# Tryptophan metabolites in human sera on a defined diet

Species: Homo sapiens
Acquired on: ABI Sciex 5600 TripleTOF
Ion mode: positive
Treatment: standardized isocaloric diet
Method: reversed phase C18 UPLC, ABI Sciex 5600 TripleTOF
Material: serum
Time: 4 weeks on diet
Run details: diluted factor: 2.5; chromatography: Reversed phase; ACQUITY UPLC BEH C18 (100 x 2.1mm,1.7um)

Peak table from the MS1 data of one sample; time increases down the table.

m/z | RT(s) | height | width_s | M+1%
54.012 | 35 | 1.0e4 | 39 | -
110.019 | 39 | 2.6e3 | 9 | -
175.138 | 44 | 5.6e3 | 18 | -
191.098 | 44 | 2.4e3 | 16 | -
130.099 | 44 | 1.7e3 | 14 | -
272.977 | 44 | 1.7e3 | 12 | -
147.128 | 44 | 1.4e3 | 14 | -
408.972 | 44 | 1.3e3 | 12 | 21
200.063 | 44 | 1.2e3 | 16 | -
170.110 | 44 | 1.2e3 | 21 | 13
430.969 | 53 | 7.2e4 | 16 | 9
226.977 | 53 | 6.3e4 | 16 | 5
498.966 | 53 | 5.3e4 | 14 | 41
362.972 | 53 | 4.6e4 | 16 | 15
158.980 | 53 | 3.4e4 | 16 | 3
90.984 | 53 | 1.3e4 | 16 | 1
446.946 | 53 | 1.3e4 | 14 | -
242.954 | 53 | 1.2e4 | 14 | -
174.957 | 53 | 2.7e3 | 16 | -
219.108 | 53 | 2.5e3 | 16 | 9
106.960 | 53 | 1.9e3 | 14 | -
310.951 | 53 | 1.5e3 | 14 | -
448.946 | 53 | 1.2e3 | 14 | -
378.949 | 55 | 9.2e3 | 14 | -
294.975 | 55 | 6.6e3 | 16 | 8
203.075 | 58 | 1.5e5 | 7 | -
162.129 | 58 | 3.8e4 | 9 | 8
140.082 | 58 | 1.7e4 | 9 | -
114.077 | 58 | 9.5e3 | 11 | -
104.116 | 58 | 7.2e3 | 9 | -
280.126 | 58 | 5.5e3 | 7 | -
219.052 | 58 | 3.2e3 | 7 | -
116.081 | 60 | 2.5e4 | 7 | 9
118.097 | 60 | 1.4e4 | 7 | 8
276.152 | 60 | 8.9e3 | 9 | -
258.141 | 60 | 7.0e3 | 7 | -
245.104 | 60 | 6.9e3 | 14 | -
70.070 | 60 | 6.3e3 | 7 | -
294.041 | 60 | 3.0e3 | 7 | -
166.102 | 60 | 2.2e3 | 7 | -
414.100 | 60 | 2.0e3 | 7 | -
309.168 | 60 | 1.9e3 | 11 | -
138.068 | 60 | 1.7e3 | 11 | -
241.061 | 60 | 1.3e3 | 9 | -
230.123 | 62 | 1.3e3 | 7 | -
54.012 | 67 | 7.5e3 | 9 | -
229.182 | 67 | 6.6e3 | 18 | 16
241.183 | 67 | 2.3e3 | 9 | -
169.054 | 69 | 2.3e4 | 7 | -
142.039 | 69 | 4.0e3 | 7 | 11
130.099 | 69 | 3.4e3 | 9 | -
84.087 | 69 | 1.1e3 | 12 | -
79.027 | 71 | 4.1e4 | 9 | -
64.002 | 71 | 7.0e3 | 9 | -
81.023 | 71 | 5.0e3 | 9 | -
136.089 | 74 | 1.5e4 | 14 | -
268.137 | 74 | 4.2e3 | 11 | -
204.086 | 74 | 2.3e3 | 11 | -
130.062 | 94 | 2.1e3 | 11 | -
86.067 | 106 | 2.6e3 | 9 | 6
153.082 | 108 | 5.0e3 | 12 | 14
129.081 | 108 | 1.2e3 | 12 | -
276.178 | 108 | 1.1e3 | 23 | -
155.097 | 111 | 1.3e3 | 11 | -
232.182 | 113 | 3.6e3 | 9 | 20
192.086 | 124 | 2.2e3 | 9 | 15
209.115 | 124 | 2.2e3 | 9 | -
120.092 | 136 | 2.5e4 | 11 | -
166.104 | 136 | 2.4e4 | 11 | 17
121.095 | 138 | 4.4e3 | 14 | 7
103.063 | 138 | 2.6e3 | 11 | 12
149.075 | 138 | 1.7e3 | 11 | -
131.062 | 138 | 1.4e3 | 9 | 15
231.197 | 147 | 1.2e3 | 7 | -
167.074 | 147 | 1.1e3 | 11 | 13
352.356 | 157 | 1.1e3 | 30 | -
310.167 | 163 | 1.9e3 | 9 | -
328.180 | 163 | 1.9e3 | 7 | -
169.114 | 163 | 1.1e3 | 7 | -
100.084 | 166 | 9.6e3 | 7 | 9
87.087 | 170 | 3.4e3 | 7 | -
204.031 | 173 | 1.3e3 | 7 | -
188.091 | 184 | 1.3e5 | 7 | 19
205.120 | 184 | 7.4e4 | 7 | -
146.074 | 184 | 7.6e3 | 9 | 10
176.093 | 193 | 3.6e3 | 9 | -
185.101 | 193 | 1.3e3 | 9 | -
246.198 | 198 | 2.3e3 | 7 | -
126.103 | 203 | 1.5e3 | 7 | -
352.356 | 205 | 4.2e3 | 9 | 33
210.947 | 205 | 1.2e3 | 9 | -
199.119 | 230 | 2.4e3 | 14 | -
114.102 | 230 | 2.2e3 | 7 | -
239.117 | 230 | 1.3e3 | 16 | -
130.979 | 235 | 2.7e3 | 99 | 13
247.173 | 237 | 1.7e4 | 9 | -
188.091 | 237 | 9.9e3 | 14 | -
189.095 | 237 | 3.1e3 | 16 | -
89.947 | 239 | 1.4e3 | 152 | -
263.171 | 242 | 2.3e3 | 9 | -
114.101 | 242 | 1.4e3 | 9 | -
169.104 | 246 | 4.2e3 | 9 | -
123.092 | 246 | 3.0e3 | 12 | -
151.091 | 246 | 3.0e3 | 12 | -
173.099 | 249 | 2.7e3 | 9 | -
197.150 | 267 | 1.9e3 | 9 | -
213.136 | 281 | 1.1e3 | 28 | -
153.107 | 281 | 1.1e3 | 7 | -
171.117 | 281 | 1.1e3 | 16 | -
158.978 | 283 | 4.2e3 | 55 | -
217.132 | 288 | 5.7e3 | 9 | 15
105.043 | 288 | 5.1e3 | 9 | -
96.969 | 292 | 4.2e3 | 97 | -
352.357 | 292 | 1.7e3 | 9 | -
117.946 | 292 | 1.7e3 | 57 | -
145.944 | 292 | 1.2e3 | 57 | -
245.164 | 292 | 1.1e3 | 21 | -
209.102 | 299 | 2.2e3 | 12 | -
169.104 | 299 | 1.5e3 | 9 | 11
187.117 | 306 | 9.1e3 | 11 | -
120.092 | 308 | 1.7e3 | 11 | -
195.103 | 311 | 5.4e3 | 9 | 16
183.122 | 318 | 1.2e3 | 7 | -
209.102 | 324 | 3.7e3 | 12 | -
231.150 | 324 | 2.1e3 | 11 | -
123.092 | 324 | 1.5e3 | 12 | -
169.104 | 324 | 1.5e3 | 12 | -
153.107 | 327 | 1.6e3 | 16 | -
227.154 | 334 | 8.4e3 | 9 | -
285.166 | 334 | 7.6e3 | 9 | -
316.100 | 334 | 4.9e3 | 9 | -
245.168 | 334 | 4.8e3 | 9 | -
228.158 | 334 | 3.4e3 | 14 | -
169.104 | 334 | 3.0e3 | 11 | -
286.169 | 334 | 2.7e3 | 14 | -
151.090 | 334 | 1.3e3 | 14 | -
123.092 | 334 | 1.2e3 | 11 | -
170.135 | 336 | 7.7e3 | 9 | -
271.148 | 336 | 1.9e3 | 11 | -
151.091 | 354 | 1.4e3 | 7 | -
183.122 | 354 | 1.1e3 | 16 | -
276.159 | 359 | 5.0e3 | 7 | -
194.136 | 364 | 4.4e3 | 9 | 14
155.122 | 364 | 2.2e3 | 14 | -
172.151 | 366 | 2.8e3 | 9 | -
197.140 | 366 | 1.1e3 | 9 | -
109.111 | 366 | 1.1e3 | 11 | -
201.134 | 370 | 4.5e3 | 9 | 14
241.133 | 370 | 3.4e3 | 11 | -
286.236 | 375 | 3.5e3 | 12 | 25
206.104 | 384 | 2.6e3 | 7 | -
299.177 | 384 | 2.1e3 | 16 | -
197.139 | 387 | 1.3e3 | 9 | -
241.133 | 393 | 8.5e3 | 7 | 19
201.135 | 393 | 3.8e3 | 7 | -
303.211 | 398 | 2.0e3 | 11 | -
239.118 | 403 | 1.3e3 | 9 | -
299.182 | 405 | 6.6e3 | 16 | -
173.099 | 405 | 2.2e3 | 9 | -
153.039 | 405 | 1.7e3 | 11 | -
273.201 | 419 | 1.1e3 | 12 | -
310.240 | 421 | 1.9e3 | 9 | 32
334.212 | 421 | 1.4e3 | 9 | -
176.089 | 435 | 5.4e3 | 7 | -
130.077 | 435 | 4.4e3 | 7 | -
301.156 | 435 | 1.3e3 | 9 | -
302.141 | 437 | 1.1e3 | 11 | -
185.135 | 439 | 1.2e3 | 9 | -
271.186 | 444 | 2.2e3 | 11 | 21
311.185 | 444 | 1.9e3 | 11 | -
195.121 | 444 | 1.4e3 | 16 | -
215.152 | 446 | 2.9e4 | 11 | 14
255.150 | 446 | 2.6e4 | 14 | 18
171.119 | 446 | 1.4e4 | 9 | -
125.108 | 446 | 1.1e4 | 7 | -
283.084 | 446 | 9.8e3 | 9 | -
273.202 | 446 | 7.5e3 | 9 | -
169.103 | 446 | 4.7e3 | 9 | -
97.109 | 446 | 3.4e3 | 11 | -
157.102 | 446 | 2.0e3 | 9 | -
344.135 | 446 | 1.8e3 | 14 | -
107.095 | 446 | 1.3e3 | 9 | -
153.106 | 446 | 1.3e3 | 9 | -
123.092 | 446 | 1.2e3 | 7 | -
233.165 | 451 | 6.3e3 | 9 | -
129.067 | 451 | 4.2e3 | 14 | -
327.117 | 451 | 3.7e3 | 14 | 26
197.138 | 451 | 2.1e3 | 11 | 13
111.054 | 451 | 1.8e3 | 9 | -
101.068 | 451 | 1.7e3 | 9 | -
362.148 | 451 | 1.4e3 | 9 | -
278.229 | 451 | 1.3e3 | 11 | -
289.092 | 451 | 1.1e3 | 11 | -
310.240 | 455 | 5.2e3 | 7 | 26
301.156 | 458 | 1.6e3 | 9 | -
302.140 | 458 | 1.4e3 | 9 | -
273.202 | 460 | 7.6e4 | 9 | 21
255.189 | 460 | 3.9e4 | 12 | 17
344.135 | 460 | 1.5e4 | 14 | -
317.229 | 460 | 8.1e3 | 9 | -
